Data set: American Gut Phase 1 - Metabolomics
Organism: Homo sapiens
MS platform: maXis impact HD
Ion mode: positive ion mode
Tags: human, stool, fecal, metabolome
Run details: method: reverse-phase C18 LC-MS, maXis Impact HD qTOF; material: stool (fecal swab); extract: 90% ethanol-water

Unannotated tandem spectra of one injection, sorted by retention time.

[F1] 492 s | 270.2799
strong (>30%): 270.2824
weak (<5%): 99.1184 111.1184 127.1390 167.1423 169.0916 195.1578

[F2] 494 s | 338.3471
strong (>30%): 298.3115
medium (5-30%): 83.0869 191.0698 229.1915 239.1749 291.9401 299.3183 306.3159 336.1984
weak (<5%): 254.8248 296.3319

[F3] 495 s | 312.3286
strong (>30%): 312.3253
medium (5-30%): 95.0902 149.1338 271.2846 272.2834
weak (<5%): 97.0681 147.0853 149.0561 178.0352 183.0633 193.1216 242.2621 271.0108 296.2775 310.3096

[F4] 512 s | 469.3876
strong (>30%): 469.3867
medium (5-30%): 466.5381 467.3365 467.5386
weak (<5%): 87.0426 95.0856 146.9369 174.0928 200.9623 214.2179 228.1825 290.2922 319.2126 351.9967 376.2289 395.1550 402.7648 410.2397 423.3291 449.3957 466.2819 467.2429 467.3031 467.3795 467.4110 467.4888

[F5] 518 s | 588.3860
strong (>30%): 227.2012 588.3864
medium (5-30%): 137.1097 151.1517 155.1071 196.1379 204.1581 228.2058 233.1750 282.8157 284.2706 284.8160 301.2076 303.8058 304.9454 311.2764 336.9446 407.1880 455.9608 461.3436 465.4097 467.0926 475.2950 537.2495 557.9926 585.9074 585.9413 586.0488

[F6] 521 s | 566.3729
strong (>30%): 282.2825 566.3735
medium (5-30%): 87.0437 169.9728 173.1570 199.1714 227.1966 228.2095 271.1860 280.1891 281.2975 283.2786 283.3106 284.2994 303.2619 309.3252 310.3112 312.3150 359.7082 449.4398 484.2017 523.1069 535.8807 536.9379 563.3318 563.3660 564.1448 564.5357

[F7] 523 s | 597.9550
strong (>30%): 81.0304 87.0437 119.0868 173.1562 283.2750 284.8202 311.2991 425.2209 429.2878 451.2295
medium (5-30%): 97.0994 118.0928 158.9334 171.1416 185.1247 213.0041 237.0676 248.1833 285.0060 289.2261 294.1744 311.3327 328.3253 438.3091 479.2556 481.2677 539.3687 578.5734

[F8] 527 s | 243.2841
strong (>30%): 85.1041 243.2857
medium (5-30%): 83.0878 86.1058 99.1147 155.0489 162.9057 183.1526 241.2635

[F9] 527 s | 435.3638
strong (>30%): 98.9844 433.3023
medium (5-30%): 83.0764 85.1007 116.9955 165.1299 180.9856 194.9932 196.9749 196.9924 198.9901 213.0104 214.9851 215.0292 216.9809 229.0000 229.0591 230.9993 247.0133 253.1761 263.1035 267.1430 267.1756 283.0788 283.1184 317.0584 336.1389 379.1497

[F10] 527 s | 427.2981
strong (>30%): 97.1024 136.0620 136.1208 165.0903 176.0272 184.1392 190.9046 197.0539 220.0711 234.1778 259.2405 355.3207 363.7119 383.1664 406.9608 407.2686 425.1638 425.2820 425.3684

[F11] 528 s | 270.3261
strong (>30%): 98.9836 119.0903 226.2486 254.2524

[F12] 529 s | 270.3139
strong (>30%): 270.3174
medium (5-30%): 137.0578 159.9861 197.9805 251.1023
weak (<5%): 107.0577 124.0915 152.1521 235.1687 238.1739 239.1452 248.8759 255.0648

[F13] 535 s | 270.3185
strong (>30%): 85.1061 182.0826

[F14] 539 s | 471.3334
strong (>30%): 471.3288
medium (5-30%): 190.0117 311.3261 412.3816 435.3220 438.1228 446.1061 465.4050 468.4496 469.3907 469.4954
weak (<5%): 423.3620

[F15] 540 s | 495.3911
strong (>30%): 98.9843
medium (5-30%): 84.0419 133.0906 155.0060 157.1263 171.0168 175.1459 220.7922 227.1816 246.1785 261.1665 267.1704 268.1807 284.8217 289.1654 289.2133 317.3289 375.2585 436.4742 439.7989 449.3723 457.2818 457.3218 466.0314 493.2381 493.5443
weak (<5%): 289.8266 436.2496

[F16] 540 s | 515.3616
strong (>30%): 515.3548
medium (5-30%): 87.0442 101.0989 116.9971 120.0796 168.0692 283.2666 308.8420 375.9632 380.3240 388.7684 390.7735 477.2206 512.4785 513.3310
weak (<5%): 256.2622 412.2622

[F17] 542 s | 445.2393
strong (>30%): 445.2411
medium (5-30%): 77.0059 81.0699 83.0842 124.0857 137.0471 137.0619 139.0683 189.0491 292.8445 340.1824 399.2445 400.2443 417.0354 423.0380 441.2727 443.2363 443.3025 443.3352
weak (<5%): 167.0632 274.9950 297.7229 342.2018

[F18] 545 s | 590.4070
strong (>30%): 587.5491 588.5549
medium (5-30%): 117.0906 247.8257 265.8617 310.3133 380.7499 531.2479 587.3711 587.4171 587.4763 590.4038
weak (<5%): 81.0315 157.1119 197.1200 215.1499 229.1539 235.1568 309.3313 331.2209 349.2490 501.2910 543.1426 550.0497 562.5505 569.1078 588.3713 588.8859

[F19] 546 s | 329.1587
strong (>30%): 329.1564
medium (5-30%): 91.0542 131.0854 153.1268 155.0551 169.1427 175.1223 266.2176 283.1581 283.2818 310.2801 327.2536

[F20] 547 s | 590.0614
strong (>30%): 587.5471 588.5439 590.0634
medium (5-30%): 89.0610 101.0588 109.1034 175.1291 177.1117 178.1315 186.1273 204.1531 215.1352 231.1571 306.2066 310.3131 348.2589 413.2434 444.4847 447.2877 531.2389 537.1373 560.2007 568.6349 575.7953 582.7272 587.3021 588.3788 588.4169

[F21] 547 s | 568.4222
strong (>30%): 282.2796 310.3107 565.5661 566.5695
medium (5-30%): 117.0915 281.2952 283.2846 299.3068 309.3278 311.3179 327.3368 328.3396

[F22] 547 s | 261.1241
strong (>30%): 148.0746 231.0336

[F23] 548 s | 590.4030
strong (>30%): 587.5480 588.5535
medium (5-30%): 215.1439 310.3119 587.4312 587.4963 588.3848 588.4091 590.3977
weak (<5%): 146.1118 157.0971 161.1355 166.0953 178.1053 231.1590 235.1808 244.1732 257.9254 282.1917 327.3498 352.2578 356.0793 382.3460 450.8907 473.3278 506.3288 525.3432 587.3580

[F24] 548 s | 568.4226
strong (>30%): 282.2794 310.3124 565.5654 566.5702
medium (5-30%): 281.2932 283.2856 299.3079 309.3271 311.3139 327.3378
weak (<5%): 117.0939 284.2882

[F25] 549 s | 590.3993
strong (>30%): 587.5510 588.5535
medium (5-30%): 87.0454 117.0902 190.8994 213.0588 233.1768 310.3076 588.3816 590.3947
weak (<5%): 81.0320 98.9814 108.0858 177.0539 219.1089 233.8548 247.8345 291.2171 309.9370 325.1313 331.2248 422.1016 480.3215 514.0276 543.3472 559.0383 588.6979 588.8492

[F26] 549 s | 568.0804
strong (>30%): 282.2794 310.3118 311.3147 565.5680 566.5709
medium (5-30%): 117.0922 175.1325 233.1756 281.2956 283.2837 299.3056 309.3264 327.3359 328.3421
weak (<5%): 284.2928 300.3088 565.5035

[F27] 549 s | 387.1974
strong (>30%): 387.1978
medium (5-30%): 98.9790 116.0911 123.0788 138.1380 316.3108 339.3466 341.2029 368.3992 385.2596 385.2906
weak (<5%): 184.8797 283.1562 333.0050 343.2037

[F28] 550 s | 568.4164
strong (>30%): 282.2798 310.3110 565.5673 566.5704
medium (5-30%): 117.0916 281.2949 283.2838 299.3064 309.3251 311.3156 327.3375
weak (<5%): 300.3097 312.3208 328.3453

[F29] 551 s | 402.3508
strong (>30%): 402.3490
medium (5-30%): 135.0483 136.0554 137.0578 138.0678 150.0681 151.0835 177.0964 190.8916 221.0959 222.1408 297.9421 326.2503 359.1096 400.2401

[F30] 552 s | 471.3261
strong (>30%): 471.3289
medium (5-30%): 98.9805 140.9618 177.1142 189.1625 284.8148 387.3425 461.6747 468.3443
weak (<5%): 354.1611 411.3831 424.7283

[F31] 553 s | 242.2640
strong (>30%): 85.1037
medium (5-30%): 89.0596 117.9590 181.1293 211.1291

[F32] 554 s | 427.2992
strong (>30%): 427.3020
medium (5-30%): 95.0867 149.1358 167.0745 175.1078 261.1047 361.3018 409.3813 423.0759 424.4846 425.3834
weak (<5%): 403.3576 425.2856

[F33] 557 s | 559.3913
strong (>30%): 87.0459 97.0679 124.0857 190.9030 191.9030 197.1591 243.1759 261.9487 285.2696 298.2431 306.2726 359.1962 415.2321 477.3176 501.0795 515.3266 516.3215 520.5250 556.3609 556.4849 556.5334 556.9075 557.3813 557.4326 557.5347
medium (5-30%): 457.2633 522.8829 549.4438

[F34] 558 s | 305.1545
strong (>30%): 305.1584
medium (5-30%): 80.9465 217.0973 247.2054 263.8429 303.0868 303.1385 303.1779

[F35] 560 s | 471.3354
strong (>30%): 471.3297
medium (5-30%): 87.0443 124.0512 185.1542 468.5468 469.3251
weak (<5%): 82.9447 181.0771 201.0917 265.1078 299.2515 302.8155 423.2028 424.7347 468.3016 468.4433 469.6756

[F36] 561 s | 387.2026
strong (>30%): 385.2547 387.1982
medium (5-30%): 87.0330 119.9844 184.0691 250.0862 283.1710 329.2026 339.3495 341.1992 342.1910 378.8649 385.1530 385.2917

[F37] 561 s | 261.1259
strong (>30%): 222.1983 231.0308

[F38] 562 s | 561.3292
strong (>30%): 282.2769 310.3131 559.3843 561.3293
medium (5-30%): 124.0867 200.1236 215.1596 233.1718 242.2798 251.0637 273.1312 283.2783 308.7232 309.3295 310.2144 310.2529 311.3179 365.1040 445.2479 457.2939 458.2911 489.4766 503.3289 507.3648 515.3167 558.3815 559.3046 559.5221

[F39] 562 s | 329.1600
strong (>30%): 329.1584
medium (5-30%): 104.9917 140.1015 261.0877 263.8778 282.2679 283.2698 327.2447

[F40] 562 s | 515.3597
strong (>30%): 515.3571
medium (5-30%): 190.9009 225.0053 242.2457 261.1912 470.3297 513.5045
weak (<5%): 116.9965 158.0591 158.0988 166.9263 168.9186 179.1056 181.9455 233.1756 256.2658 288.8199 290.8254 297.0530 337.1576 344.9759 377.0938 411.2749 457.1194 488.3207 512.3964 512.5177 513.3387

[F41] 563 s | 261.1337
strong (>30%): 150.0715 199.8799 216.9295 231.0318 259.1152
medium (5-30%): 148.9263 175.0582

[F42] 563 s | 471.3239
strong (>30%): 471.3301
medium (5-30%): 123.0423 180.9203 433.1170 436.4226 469.3192 469.3654
weak (<5%): 237.2212 251.0441 258.8172 306.1581 467.5282

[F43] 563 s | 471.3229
strong (>30%): 471.3292
medium (5-30%): 174.1026 233.1257 303.8407 321.8120 398.4224 423.5003 427.3091 448.7331 468.2956 468.3539 468.5413 469.3107
weak (<5%): 87.0456 149.1331 191.1047 225.0881 355.2472 409.2380 423.3328 424.3325 426.7944 436.4946 469.2384 469.3459

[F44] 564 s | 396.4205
strong (>30%): 396.4241
medium (5-30%): 81.0708 90.9743 111.0836 161.1352 177.1053 226.9464 284.3060 379.3411 394.2022

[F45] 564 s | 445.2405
strong (>30%): 443.3327 445.2399
medium (5-30%): 121.1048 133.0848 133.1032 149.0448 185.8876 195.2139 299.1528 330.1453 341.2010 351.8768 360.0296 399.2368 400.2443 427.1945 443.2948 443.4138
weak (<5%): 319.2012

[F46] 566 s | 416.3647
strong (>30%): 151.0795 416.3651
medium (5-30%): 80.9484 83.0562 119.0825 122.0716 150.0677 152.0711 178.0897 182.8759 191.1065 221.1634 277.1409 327.1979 369.2213 414.2882

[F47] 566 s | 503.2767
strong (>30%): 501.3330 503.2748
medium (5-30%): 81.0335 93.0700 101.0735 113.0262 155.0829 186.9980 190.8988 193.1890 211.2082 217.1783 324.2320 334.9832 399.2460 401.0905 457.2755 458.2828 500.3827 501.2036 501.3827 501.5514

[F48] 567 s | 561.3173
strong (>30%): 310.3125 559.3832 561.3249
medium (5-30%): 101.0955 124.0867 143.1075 172.1675 215.0927 246.1369 262.2565 281.2941 282.2806 299.3109 300.7863 302.1233 310.2790 331.7310 437.1862 515.3203 516.3199 558.3588 559.3327 559.5164
weak (<5%): 173.1396 228.9533 484.3714 505.2990 559.2612

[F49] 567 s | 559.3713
strong (>30%): 124.0879 175.1319 515.3218 539.5076 556.5317 556.7308
medium (5-30%): 87.0427 107.9677 123.1160 124.1507 137.1088 190.9009 254.2094 266.9009 284.2996 284.8289 393.2227 397.3663 429.2446 457.2752 518.9877 522.5088 538.5188 539.3109 556.3793 556.8825 557.3484 557.3987

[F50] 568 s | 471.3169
strong (>30%): 154.0853 228.2306 229.0115 240.1406 407.2419 414.2750 444.0485 469.8004

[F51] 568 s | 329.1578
strong (>30%): 329.1539
medium (5-30%): 95.0495 107.0795 126.0562 190.9035 194.9802 282.0441 284.1562 311.0314 327.2134 327.3801
weak (<5%): 162.9124 185.8693 270.2668 310.3070
